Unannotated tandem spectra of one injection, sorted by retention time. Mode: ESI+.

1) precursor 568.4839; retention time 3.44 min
(533.457 100)  (551.460 73)  (568.485 45)  (515.450 28)  (497.427 16)  (510.307 16)  (550.381 14)  (566.705 8)  (363.326 7)  (279.228 6)

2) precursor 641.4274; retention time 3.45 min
(219.174 100)  (641.433 36)  (639.437 17)  (361.251 9)  (116.968 5)

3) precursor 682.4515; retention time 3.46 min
(637.346 100)  (682.459 77)  (353.183 24)  (622.213 18)  (581.279 13)  (191.105 10)  (641.454 5)

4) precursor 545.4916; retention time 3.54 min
(545.491 100)  (527.466 40)  (195.035 18)  (527.491 12)  (265.172 8)  (159.114 6)  (149.021 6)  (273.179 4)

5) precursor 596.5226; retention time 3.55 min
(561.485 100)  (579.500 36)  (402.194 28)  (578.495 26)  (543.472 20)  (596.528 10)  (401.190 6)  (560.468 5)  (533.462 5)  (495.239 5)  (195.036 4)  (406.379 4)

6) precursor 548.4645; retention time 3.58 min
(548.466 100)  (531.442 88)  (279.228 33)  (251.196 27)  (459.318 13)  (513.427 11)  (165.100 9)  (195.051 9)  (291.226 9)  (444.382 8)  (495.426 6)  (428.011 5)  (385.335 5)  (109.103 5)  (305.234 4)  (513.452 4)  (488.040 4)

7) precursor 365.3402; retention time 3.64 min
(109.103 100)  (195.032 70)  (67.056 12)  (149.024 9)  (59.064 5)

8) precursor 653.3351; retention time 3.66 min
(653.333 100)  (369.182 93)  (447.166 35)  (597.221 30)  (621.311 8)  (181.026 7)  (541.149 7)

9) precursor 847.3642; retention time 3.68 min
(847.373 100)  (195.036 92)  (653.336 13)  (116.968 8)  (369.186 4)  (653.198 4)

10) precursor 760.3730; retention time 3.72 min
(760.383 100)  (704.321 83)  (566.089 51)  (704.282 39)  (565.084 24)  (429.085 21)  (184.076 18)  (648.261 14)  (675.394 12)  (163.116 12)  (372.051 11)  (342.012 10)  (195.039 9)  (431.097 9)  (371.064 9)  (356.079 9)  (566.002 8)  (357.069 6)  (184.087 6)  (505.107 5)  (223.058 5)  (306.109 4)

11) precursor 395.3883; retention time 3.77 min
(201.043 100)  (395.386 61)  (359.361 37)  (219.056 33)  (140.987 13)  (158.999 12)  (232.981 11)  (195.035 10)  (98.942 10)  (233.985 8)  (95.094 7)  (191.185 7)  (109.100 5)  (335.052 4)

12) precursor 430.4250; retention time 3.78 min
(395.383 100)  (377.362 33)  (195.040 31)  (165.089 26)  (395.422 20)  (166.100 13)  (209.185 10)  (85.101 9)  (184.073 9)  (167.164 9)

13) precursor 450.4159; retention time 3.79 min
(347.314 100)  (151.103 25)  (433.388 17)  (347.361 11)  (285.276 7)  (89.067 6)  (432.027 4)

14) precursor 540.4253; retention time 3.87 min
(540.421 100)  (522.420 15)  (481.339 11)  (505.420 4)

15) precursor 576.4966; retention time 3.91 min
(559.469 100)  (576.495 78)  (279.231 53)  (541.461 18)  (523.446 8)  (447.348 6)

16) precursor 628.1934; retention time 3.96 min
(371.102 100)  (355.071 68)  (628.192 58)  (223.063 27)  (445.120 23)  (341.016 22)  (266.997 16)  (429.089 16)  (281.053 13)  (297.088 13)  (207.029 7)  (593.158 7)  (299.060 4)  (389.112 4)

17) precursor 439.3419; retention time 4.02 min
(439.339 100)  (333.318 65)  (317.315 42)  (69.071 33)  (315.301 28)  (280.978 26)  (351.317 15)  (351.335 15)  (151.154 15)  (233.219 12)  (127.079 9)  (395.341 8)  (97.103 8)  (85.105 7)  (203.179 6)  (155.109 5)

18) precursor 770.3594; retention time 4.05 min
(770.360 100)  (184.070 1)

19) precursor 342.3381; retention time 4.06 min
(325.310 100)  (342.341 55)  (289.288 48)  (240.990 29)  (301.137 19)  (177.167 14)  (251.240 14)  (135.120 12)  (325.343 12)  (307.306 11)  (282.255 11)  (151.146 10)  (240.978 10)  (95.089 10)  (123.120 9)  (163.140 8)  (57.074 8)  (153.127 8)  (141.167 8)  (301.075 7)  (255.232 7)  (195.029 6)  (139.147 5)

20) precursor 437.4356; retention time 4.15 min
(59.062 100)  (377.212 70)  (185.156 61)  (437.436 56)  (195.029 50)  (163.149 46)  (81.073 40)  (149.030 33)  (243.089 28)  (59.072 14)

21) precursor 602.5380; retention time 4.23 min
(602.483 100)  (602.421 81)  (602.458 10)  (602.531 4)

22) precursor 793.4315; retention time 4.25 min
(748.367 100)  (793.439 90)  (748.378 24)  (405.063 4)

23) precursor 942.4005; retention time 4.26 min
(942.388 100)  (748.368 63)  (195.036 43)  (942.407 38)  (922.421 4)  (116.969 4)

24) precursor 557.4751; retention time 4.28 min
(557.480 100)  (465.416 30)  (195.033 28)  (269.247 26)  (437.427 24)  (209.196 17)  (437.466 12)  (419.421 9)  (437.448 8)  (143.109 2)  (59.061 2)

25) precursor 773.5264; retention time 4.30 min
(579.458 100)

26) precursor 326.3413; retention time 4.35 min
(326.342 100)  (284.292 12)  (88.077 3)

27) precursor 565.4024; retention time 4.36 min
(371.054 100)  (195.036 25)  (329.007 12)  (565.404 10)  (311.000 5)  (116.968 4)

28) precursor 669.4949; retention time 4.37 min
(669.489 100)  (610.419 29)  (486.429 28)  (610.461 3)  (146.981 2)

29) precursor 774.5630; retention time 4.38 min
(774.560 100)  (756.553 44)  (184.073 22)  (580.466 2)

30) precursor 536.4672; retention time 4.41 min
(536.464 100)  (281.055 26)  (478.192 22)  (441.984 12)  (415.036 12)  (326.972 11)  (490.303 10)  (195.031 8)  (375.354 6)  (135.134 5)  (85.030 1)

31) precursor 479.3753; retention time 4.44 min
(479.369 100)  (372.102 30)  (461.383 27)  (356.070 21)  (419.369 13)  (195.039 11)  (165.119 8)  (281.050 8)  (451.201 7)  (443.346 7)  (282.064 5)  (356.109 3)  (285.137 3)  (285.156 3)

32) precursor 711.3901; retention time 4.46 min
(711.390 100)  (162.952 12)  (652.399 10)  (416.185 9)  (652.447 7)  (475.276 5)  (59.062 5)  (427.011 5)  (475.250 4)  (475.262 3)  (184.074 3)  (607.073 2)

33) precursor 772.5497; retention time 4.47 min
(772.545 100)  (184.072 11)  (417.192 2)  (416.187 1)  (653.403 1)  (713.424 1)  (770.100 1)  (668.437 1)  (476.260 1)  (668.291 1)

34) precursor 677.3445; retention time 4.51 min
(617.175 100)  (677.344 89)  (339.347 70)  (616.177 18)  (338.342 17)  (340.358 11)  (322.321 11)  (321.313 8)  (659.365 8)  (59.064 7)  (254.246 5)

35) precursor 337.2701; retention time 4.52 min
(295.177 100)  (279.092 49)  (245.015 46)  (153.032 45)  (277.038 42)  (116.967 39)  (216.965 32)  (277.024 30)  (59.065 22)  (143.118 17)  (84.082 13)  (216.950 11)

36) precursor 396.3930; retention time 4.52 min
(149.023 100)  (396.394 88)  (59.065 63)  (379.209 41)  (201.043 25)  (202.043 19)  (59.074 17)  (101.079 12)  (140.992 7)  (58.904 7)  (55.058 7)  (295.006 5)

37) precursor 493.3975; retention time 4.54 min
(159.084 100)  (223.061 99)  (59.070 51)  (433.012 40)  (412.092 39)  (433.030 33)  (195.034 13)

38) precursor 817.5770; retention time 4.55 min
(817.583 100)  (184.073 12)  (799.564 8)  (219.170 5)  (757.424 4)  (623.456 3)  (185.082 2)  (220.180 2)  (371.049 1)  (782.527 1)  (195.031 1)

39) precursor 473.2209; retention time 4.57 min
(417.159 100)  (473.222 38)  (147.021 12)  (361.097 9)  (165.031 5)  (305.034 4)  (147.117 4)

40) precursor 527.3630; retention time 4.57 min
(527.370 100)  (323.225 11)  (467.351 5)  (413.009 3)

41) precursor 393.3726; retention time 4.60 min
(149.024 100)  (109.104 37)  (167.039 20)  (113.134 15)  (217.016 14)  (57.074 9)  (232.989 7)

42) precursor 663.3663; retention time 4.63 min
(605.315 100)  (469.062 20)  (59.064 14)  (59.072 12)  (427.005 10)

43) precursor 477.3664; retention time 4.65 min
(417.159 100)  (335.175 54)  (361.100 40)  (417.182 31)  (279.118 29)  (305.034 20)  (223.055 19)  (271.202 17)  (271.226 12)  (215.148 10)  (243.176 8)

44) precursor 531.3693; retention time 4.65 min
(531.365 100)  (59.063 10)  (59.071 2)

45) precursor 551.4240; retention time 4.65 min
(551.420 100)  (175.145 27)  (165.089 21)  (430.382 17)  (213.166 16)  (337.254 15)  (119.087 9)  (159.141 7)  (359.269 5)  (157.104 3)

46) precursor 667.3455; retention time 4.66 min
(622.313 100)  (510.194 11)  (621.307 10)  (566.257 6)  (626.317 5)

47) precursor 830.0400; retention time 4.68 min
(195.035 100)  (618.004 87)  (116.966 16)  (441.983 15)  (184.074 13)  (812.045 7)

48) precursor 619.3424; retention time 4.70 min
(509.186 100)

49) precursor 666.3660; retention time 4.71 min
(621.309 100)  (666.367 92)  (509.183 12)  (565.248 10)  (433.153 4)

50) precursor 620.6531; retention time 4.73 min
(509.188 100)  (565.247 71)  (453.126 29)  (335.178 19)  (415.146 17)  (223.052 17)  (279.117 17)  (271.208 13)  (433.159 11)  (605.283 9)  (215.145 8)  (397.062 6)  (243.181 5)

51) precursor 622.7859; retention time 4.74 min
(510.189 100)  (566.251 68)  (509.185 36)  (454.126 28)  (223.052 24)  (453.121 18)  (336.181 16)  (279.115 16)  (280.118 12)  (224.055 12)  (335.177 11)  (272.209 11)  (434.158 11)  (565.247 10)  (271.206 9)  (433.153 8)  (215.144 5)  (397.060 5)  (398.064 5)  (620.336 4)

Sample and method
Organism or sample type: Homo sapiens
Study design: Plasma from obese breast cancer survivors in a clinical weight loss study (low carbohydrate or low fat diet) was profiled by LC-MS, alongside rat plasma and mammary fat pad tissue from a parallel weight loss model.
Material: plasma
Method: QTOF positive mode
Dataset: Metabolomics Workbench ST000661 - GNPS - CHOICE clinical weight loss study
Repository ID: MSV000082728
